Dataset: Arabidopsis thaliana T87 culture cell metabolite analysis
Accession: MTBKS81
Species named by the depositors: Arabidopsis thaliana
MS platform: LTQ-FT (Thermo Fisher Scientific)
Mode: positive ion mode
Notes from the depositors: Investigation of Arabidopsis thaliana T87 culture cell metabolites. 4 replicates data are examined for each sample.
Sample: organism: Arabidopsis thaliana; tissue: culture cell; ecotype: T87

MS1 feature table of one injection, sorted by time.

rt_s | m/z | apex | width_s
1403 | 357.116 | 1.4e4 | 7
1403 | 352.155 | 8.7e3 | 4
1404 | 644.235 | 2.1e4 | 10
1406 | 1024.353 | 2.3e4 | 6
1406 | 266.232 | 2.1e4 | 11
1406 | 924.051 | 1.5e4 | 7
1407 | 520.182 | 2.4e4 | 7
1407 | 896.500 | 1.9e4 | 6
1408 | 1010.967 | 1.5e4 | 9
1408 | 266.232 | 2.9e4 | 23
1408 | 843.647 | 2.4e4 | 8
1409 | 1002.457 | 2.9e4 | 7
1410 | 896.373 | 1.8e4 | 6
1410 | 249.207 | 1.8e4 | 8
1412 | 1047.861 | 1.9e4 | 18
1413 | 796.944 | 2.0e4 | 9
1414 | 271.188 | 1.9e4 | 23
1416 | 1122.923 | 1.9e4 | 10
1416 | 516.758 | 1.2e4 | 3
1417 | 368.080 | 1.7e4 | 11
1417 | 294.267 | 1.2e4 | 29
1418 | 1190.972 | 2.0e4 | 10
1418 | 1047.793 | 2.0e4 | 9
1418 | 926.086 | 1.8e4 | 17
1418 | 516.509 | 1.2e4 | 5
1419 | 249.205 | 1.9e4 | 6
1419 | 982.617 | 1.8e4 | 12
1419 | 391.284 | 8.8e3 | 6
1420 | 1041.722 | 2.9e4 | 11
1420 | 1041.848 | 2.3e4 | 11
1420 | 1122.708 | 1.9e4 | 10
1421 | 985.682 | 3.9e4 | 6
1421 | 924.139 | 3.6e4 | 8
1421 | 821.624 | 3.5e4 | 6
1421 | 1190.397 | 3.5e4 | 10
1421 | 1190.543 | 3.0e4 | 9
1421 | 252.217 | 2.7e4 | 31
1421 | 1209.150 | 2.3e4 | 6
1421 | 1209.072 | 1.6e4 | 9
1421 | 821.459 | 1.4e4 | 8
1421 | 924.881 | 1.2e4 | 12
1421 | 223.451 | 1.0e4 | 13
1422 | 869.894 | 3.2e4 | 10
1422 | 1122.854 | 3.1e4 | 7
1422 | 778.538 | 2.5e4 | 9
1422 | 924.203 | 2.3e4 | 12
1422 | 985.881 | 1.9e4 | 6
1422 | 821.737 | 1.9e4 | 6
1422 | 1343.840 | 1.2e4 | 10
1423 | 1190.685 | 4.1e4 | 11
1423 | 1056.160 | 2.4e4 | 6
1423 | 295.267 | 1.9e4 | 14
1423 | 1190.254 | 1.7e4 | 12
1423 | 924.265 | 1.5e4 | 6
1424 | 870.074 | 4.2e4 | 6
1424 | 1190.826 | 2.9e4 | 11
1424 | 926.308 | 2.9e4 | 16
1424 | 1205.447 | 2.5e4 | 9
1424 | 985.950 | 2.0e4 | 11
1424 | 904.086 | 1.9e4 | 7
1424 | 924.514 | 1.6e4 | 9
1424 | 778.276 | 1.5e4 | 9
1424 | 1042.221 | 1.5e4 | 9
1425 | 788.277 | 4.6e4 | 6
1425 | 1033.383 | 3.2e4 | 5
1425 | 985.614 | 2.9e4 | 6
1425 | 985.545 | 2.4e4 | 11
1425 | 869.955 | 2.3e4 | 8
1425 | 985.749 | 2.3e4 | 9
1425 | 1344.293 | 1.1e4 | 8
1426 | 870.017 | 2.5e4 | 8
1426 | 1056.089 | 2.3e4 | 8
1426 | 926.197 | 1.9e4 | 7
1426 | 1191.114 | 1.8e4 | 9
1426 | 1478.127 | 1.3e4 | 7
1427 | 1033.238 | 3.9e4 | 8
1427 | 821.571 | 3.3e4 | 6
1427 | 1033.096 | 3.2e4 | 13
1427 | 924.452 | 2.3e4 | 6
1427 | 1137.243 | 1.9e4 | 5
1427 | 295.267 | 1.9e4 | 31
1427 | 1041.599 | 1.6e4 | 7
1427 | 704.490 | 1.5e4 | 7
1427 | 1032.664 | 1.5e4 | 4
1428 | 1032.949 | 3.8e4 | 6
1428 | 821.681 | 3.1e4 | 9
1428 | 821.513 | 2.4e4 | 6
1428 | 637.288 | 2.0e4 | 10
1428 | 1042.348 | 1.4e4 | 6
1429 | 903.959 | 3.7e4 | 7
1429 | 803.631 | 3.2e4 | 13
1429 | 904.209 | 2.9e4 | 7
1430 | 903.833 | 2.4e4 | 10
1430 | 252.217 | 2.0e4 | 7
1430 | 723.469 | 2.0e4 | 5
1430 | 1204.947 | 1.8e4 | 8
1430 | 723.768 | 1.0e4 | 8
1430 | 271.188 | 9.2e3 | 16
1431 | 803.520 | 2.3e4 | 7
1431 | 1056.231 | 2.3e4 | 14
1432 | 1041.973 | 3.9e4 | 16
1432 | 803.743 | 3.0e4 | 8
1432 | 703.384 | 3.0e4 | 7
1433 | 719.292 | 1.8e4 | 8
1433 | 223.453 | 1.2e4 | 9
1434 | 799.397 | 3.4e4 | 5
1434 | 404.156 | 2.8e4 | 8
1434 | 1034.955 | 2.6e4 | 8
1434 | 808.741 | 1.8e4 | 7
1435 | 269.113 | 2.1e4 | 11
1437 | 924.350 | 3.2e4 | 7
1438 | 545.200 | 3.5e4 | 11
1438 | 448.161 | 2.2e4 | 5
1438 | 801.281 | 1.8e4 | 7
1439 | 566.260 | 5.3e4 | 8
1439 | 1023.388 | 5.0e4 | 7
1439 | 251.595 | 4.5e4 | 9
1439 | 523.218 | 4.4e4 | 9
1439 | 251.598 | 4.1e4 | 9
1439 | 251.593 | 3.5e4 | 6
1439 | 540.176 | 2.7e4 | 7
1439 | 1063.333 | 2.6e4 | 5
1439 | 269.111 | 2.2e4 | 10
1439 | 543.172 | 2.1e4 | 8
1440 | 529.212 | 4.7e4 | 6
1440 | 669.270 | 4.5e4 | 7
1440 | 402.192 | 3.3e4 | 9
1440 | 1061.387 | 3.0e4 | 5
1440 | 681.271 | 2.3e4 | 5
1441 | 269.115 | 4.0e4 | 9
1441 | 1060.397 | 3.9e4 | 8
1441 | 529.204 | 1.8e4 | 9
1441 | 503.160 | 9.1e3 | 6
1442 | 927.979 | 2.6e4 | 5
1442 | 269.116 | 2.1e4 | 12
1442 | 861.335 | 2.1e4 | 5
1442 | 1086.458 | 2.1e4 | 7
1442 | 541.235 | 1.4e4 | 6
1443 | 927.922 | 3.3e4 | 9
1444 | 985.855 | 4.0e4 | 3
1444 | 544.188 | 3.4e4 | 12
1444 | 830.564 | 3.2e4 | 7
1444 | 252.217 | 2.2e4 | 19
1445 | 876.594 | 4.3e4 | 5
1445 | 249.206 | 3.8e4 | 20
1445 | 986.044 | 2.9e4 | 5
1446 | 876.426 | 4.7e4 | 7
1446 | 928.099 | 2.9e4 | 11
1446 | 788.836 | 2.0e4 | 4
1446 | 830.299 | 1.6e4 | 7
1447 | 700.188 | 3.8e4 | 7
1448 | 985.979 | 3.6e4 | 11
1448 | 876.650 | 2.7e4 | 5
1448 | 1213.052 | 2.5e4 | 7
1449 | 985.918 | 2.6e4 | 10
1450 | 603.207 | 2.7e4 | 9
1450 | 252.217 | 2.6e4 | 26
1450 | 266.232 | 2.2e4 | 11
1451 | 719.292 | 4.0e4 | 6
1451 | 788.277 | 3.1e4 | 7
1451 | 1081.197 | 1.8e4 | 5
1452 | 1051.579 | 4.2e4 | 11
1452 | 853.999 | 3.6e4 | 6
1452 | 901.501 | 2.7e4 | 6
1452 | 741.274 | 2.2e4 | 13
1453 | 811.200 | 3.1e4 | 17
1453 | 1081.331 | 2.9e4 | 4
1453 | 772.571 | 2.1e4 | 7
1453 | 1351.420 | 2.0e4 | 5
1453 | 853.841 | 5.3e4 | 9
1453 | 901.220 | 4.9e4 | 10
1453 | 1013.872 | 4.6e4 | 7
1453 | 772.715 | 3.0e4 | 9
1453 | 901.109 | 2.9e4 | 10
1453 | 954.470 | 2.9e4 | 9
1453 | 1081.669 | 2.6e4 | 13
1453 | 853.788 | 2.3e4 | 10
1454 | 811.100 | 4.0e4 | 9
1454 | 1081.729 | 3.4e4 | 6
1454 | 811.349 | 3.1e4 | 13
1454 | 1158.570 | 3.1e4 | 10
1454 | 1014.059 | 2.9e4 | 10
1454 | 901.165 | 2.6e4 | 12
1454 | 1013.812 | 2.5e4 | 10
1454 | 901.555 | 1.9e4 | 7
1454 | 1081.064 | 1.8e4 | 6
1454 | 1247.842 | 1.5e4 | 6
1455 | 1013.745 | 3.4e4 | 7
1455 | 903.891 | 3.3e4 | 6
1455 | 954.293 | 3.2e4 | 9
1455 | 1081.602 | 2.6e4 | 6
1455 | 1158.713 | 2.5e4 | 6
1455 | 853.735 | 2.3e4 | 9
1455 | 1158.785 | 2.3e4 | 12
1455 | 1070.030 | 1.9e4 | 6
1455 | 1051.714 | 1.7e4 | 8
1456 | 954.175 | 4.3e4 | 6
1456 | 954.234 | 3.0e4 | 9
1456 | 954.117 | 2.7e4 | 10
1456 | 954.058 | 1.4e4 | 10
1457 | 1013.934 | 3.8e4 | 4
1457 | 1013.621 | 3.5e4 | 10
1457 | 1081.265 | 3.3e4 | 9
1457 | 1013.687 | 2.9e4 | 11
1457 | 1247.694 | 1.8e4 | 9
1457 | 932.642 | 1.8e4 | 8
1458 | 954.352 | 3.0e4 | 8
1459 | 1081.467 | 4.2e4 | 11
1459 | 921.637 | 2.5e4 | 6
1459 | 1152.110 | 2.2e4 | 6
1459 | 1081.197 | 2.1e4 | 10
1459 | 994.482 | 2.0e4 | 6
1459 | 658.214 | 1.5e4 | 8
1460 | 921.806 | 3.8e4 | 10
1460 | 380.192 | 1.9e4 | 13
1460 | 266.232 | 1.9e4 | 14
1460 | 294.266 | 9.8e3 | 23
1461 | 1158.428 | 3.0e4 | 13
1461 | 932.391 | 2.8e4 | 5
1461 | 295.267 | 2.0e4 | 25
1461 | 994.347 | 2.0e4 | 12
1463 | 811.249 | 3.7e4 | 15
1463 | 249.206 | 2.9e4 | 8
1464 | 644.236 | 2.2e4 | 7
1464 | 1147.330 | 1.8e4 | 9
1464 | 223.453 | 1.1e4 | 11
1464 | 788.277 | 4.2e4 | 6
1464 | 1201.160 | 2.8e4 | 9
1464 | 1158.279 | 2.3e4 | 13
1464 | 1351.425 | 2.3e4 | 4
1464 | 271.188 | 1.4e4 | 13
1465 | 1201.046 | 3.7e4 | 6
1465 | 901.444 | 2.9e4 | 8
1465 | 473.181 | 2.6e4 | 9
1465 | 983.312 | 2.5e4 | 5
1465 | 994.418 | 1.6e4 | 10
1466 | 1009.463 | 2.9e4 | 5
1467 | 538.217 | 2.6e4 | 8
1467 | 846.869 | 2.1e4 | 8
1467 | 269.114 | 1.1e4 | 7
1467 | 269.111 | 1.0e4 | 6
1468 | 1063.381 | 2.8e4 | 6
1468 | 503.181 | 2.4e4 | 7
1468 | 1058.207 | 2.3e4 | 13
1468 | 1058.583 | 1.9e4 | 12
1468 | 566.260 | 1.8e4 | 9
1468 | 341.138 | 1.8e4 | 7
1468 | 1200.933 | 1.4e4 | 10
1468 | 251.596 | 1.0e4 | 8
1469 | 1081.137 | 1.5e4 | 9
1469 | 699.246 | 1.5e4 | 9
1470 | 739.259 | 3.2e4 | 10
1470 | 1058.459 | 1.8e4 | 6
1471 | 699.282 | 2.4e4 | 6
1471 | 544.188 | 1.5e4 | 6
1472 | 924.308 | 4.1e4 | 10
1472 | 1109.171 | 3.3e4 | 5
1472 | 940.741 | 2.1e4 | 13
1472 | 367.151 | 7.5e3 | 17
1473 | 923.808 | 4.0e4 | 10
1473 | 1108.570 | 3.2e4 | 7
1474 | 1108.972 | 4.3e4 | 8
1474 | 940.963 | 3.3e4 | 6
1474 | 1108.773 | 3.2e4 | 9
1475 | 941.075 | 2.9e4 | 8
1475 | 266.232 | 2.1e4 | 13
1475 | 941.185 | 1.6e4 | 8
1475 | 1108.372 | 2.5e4 | 9
1475 | 252.217 | 2.3e4 | 7
1475 | 223.450 | 1.1e4 | 6
1478 | 994.551 | 2.2e4 | 7
1478 | 940.853 | 1.7e4 | 9
1479 | 1058.457 | 2.0e4 | 6
1480 | 373.128 | 2.1e4 | 7
1480 | 266.232 | 1.9e4 | 9
1480 | 223.452 | 7.9e3 | 20
1481 | 557.164 | 1.7e4 | 6
1482 | 914.638 | 1.1e4 | 5
1483 | 252.217 | 2.8e4 | 28
1483 | 997.218 | 2.0e4 | 9
1484 | 734.280 | 1.0e4 | 7
1484 | 699.246 | 9.2e3 | 6
1485 | 295.267 | 2.1e4 | 19
1485 | 736.320 | 1.6e4 | 7
1485 | 996.932 | 1.4e4 | 9
1485 | 380.192 | 1.2e4 | 8
1486 | 380.192 | 1.7e4 | 6
1486 | 363.165 | 8.9e3 | 6
1487 | 997.076 | 2.1e4 | 12
1487 | 997.360 | 1.6e4 | 16
1488 | 207.159 | 4.1e3 | 6
1489 | 271.188 | 1.4e4 | 9
1490 | 266.233 | 2.1e4 | 18
1494 | 658.214 | 2.3e4 | 8
1495 | 249.205 | 1.5e4 | 5
1497 | 249.206 | 3.2e4 | 62
1497 | 659.216 | 1.1e4 | 6
1497 | 555.267 | 6.5e3 | 7
1499 | 626.245 | 3.8e4 | 8
1499 | 831.913 | 3.1e4 | 6
1499 | 609.219 | 2.5e4 | 8
1499 | 867.931 | 1.0e4 | 5
1499 | 295.267 | 2.1e4 | 15
1501 | 276.103 | 1.1e4 | 7
1502 | 557.164 | 4.7e4 | 10
1502 | 343.118 | 3.2e4 | 11
1502 | 252.086 | 1.5e4 | 8
1503 | 552.196 | 2.6e4 | 9
1503 | 580.240 | 1.7e4 | 8
1503 | 1007.772 | 1.5e4 | 7
1503 | 276.101 | 6.3e3 | 7
1504 | 1086.385 | 4.0e4 | 8
1504 | 1385.063 | 4.0e4 | 4
1504 | 266.233 | 1.9e4 | 6
1505 | 1231.501 | 3.2e4 | 6
1505 | 923.877 | 3.0e4 | 6
1505 | 786.262 | 2.3e4 | 6
1505 | 1007.317 | 2.1e4 | 10
1505 | 558.167 | 1.3e4 | 8
1506 | 1384.688 | 1.5e4 | 5
1506 | 968.356 | 1.4e4 | 17
1507 | 1108.350 | 3.4e4 | 6
1507 | 1384.814 | 3.1e4 | 14
1507 | 266.232 | 2.2e4 | 10
1507 | 252.086 | 1.6e4 | 7
1507 | 739.258 | 1.1e4 | 7
1508 | 1007.589 | 4.3e4 | 6
1508 | 1231.056 | 2.6e4 | 14
1508 | 1007.498 | 2.3e4 | 9
1508 | 1231.214 | 1.2e4 | 6
1509 | 1107.953 | 2.4e4 | 7
1509 | 1108.045 | 2.4e4 | 10
1509 | 1230.946 | 1.6e4 | 6
1510 | 1007.678 | 4.4e4 | 4
1510 | 1384.937 | 2.5e4 | 9
1510 | 252.217 | 2.3e4 | 12
1510 | 681.033 | 1.6e4 | 8
1510 | 295.266 | 1.3e4 | 19
1510 | 271.188 | 1.3e4 | 28
1510 | 776.035 | 1.3e4 | 8
1511 | 658.214 | 1.5e4 | 12
1511 | 680.864 | 2.8e4 | 6
1511 | 1108.448 | 2.7e4 | 8
1511 | 842.286 | 9.2e3 | 6
1514 | 1274.255 | 2.2e4 | 5
1514 | 223.450 | 9.3e3 | 11
1515 | 1273.921 | 2.0e4 | 8
1517 | 859.753 | 3.4e4 | 6
1517 | 931.896 | 1.4e4 | 6
1517 | 690.841 | 1.3e4 | 4
1518 | 1117.775 | 4.7e4 | 11
1518 | 1242.194 | 4.1e4 | 6
1518 | 955.384 | 3.3e4 | 8
1518 | 1274.091 | 1.4e4 | 6
1519 | 1241.306 | 3.5e4 | 10
1519 | 1397.224 | 3.0e4 | 13
1519 | 931.312 | 2.6e4 | 14
1519 | 1016.615 | 2.0e4 | 12
1519 | 1274.590 | 1.1e4 | 9
1520 | 931.227 | 5.3e4 | 5
1520 | 859.905 | 2.7e4 | 11
1520 | 223.450 | 1.4e4 | 12
1521 | 1117.475 | 5.4e4 | 13
1521 | 1016.251 | 5.3e4 | 6
1521 | 1015.978 | 5.2e4 | 8
1521 | 1015.887 | 5.1e4 | 6
1521 | 860.138 | 4.0e4 | 6
1521 | 798.483 | 3.8e4 | 8
1521 | 1117.373 | 3.6e4 | 20
1521 | 1117.976 | 3.3e4 | 7
1521 | 798.413 | 3.0e4 | 9
1521 | 859.829 | 2.8e4 | 8
1521 | 798.627 | 2.8e4 | 6
1521 | 1016.524 | 1.9e4 | 7
1521 | 1241.684 | 1.1e4 | 6
1522 | 1242.088 | 4.4e4 | 7
1522 | 931.562 | 4.3e4 | 9
1522 | 753.238 | 3.3e4 | 16
1522 | 1396.472 | 3.3e4 | 13
1522 | 252.217 | 2.4e4 | 8
1523 | 1396.723 | 4.1e4 | 9
1523 | 931.814 | 3.6e4 | 6
1523 | 798.698 | 2.1e4 | 13
1523 | 1242.310 | 2.0e4 | 6
1523 | 552.195 | 1.8e4 | 8
1523 | 931.395 | 5.1e4 | 5
1523 | 1396.847 | 5.0e4 | 7
1523 | 1241.974 | 4.9e4 | 10
1523 | 1396.597 | 4.8e4 | 7
1523 | 1016.342 | 4.0e4 | 9
1523 | 1016.435 | 3.7e4 | 7
1523 | 859.982 | 3.2e4 | 14
1523 | 1015.795 | 2.9e4 | 7
1523 | 1118.076 | 2.0e4 | 9
1524 | 798.769 | 3.2e4 | 3
1524 | 1117.276 | 2.6e4 | 7
1524 | 551.180 | 5.7e3 | 8
1525 | 931.647 | 3.4e4 | 6
1525 | 860.211 | 2.0e4 | 6
1525 | 392.341 | 9.9e3 | 6
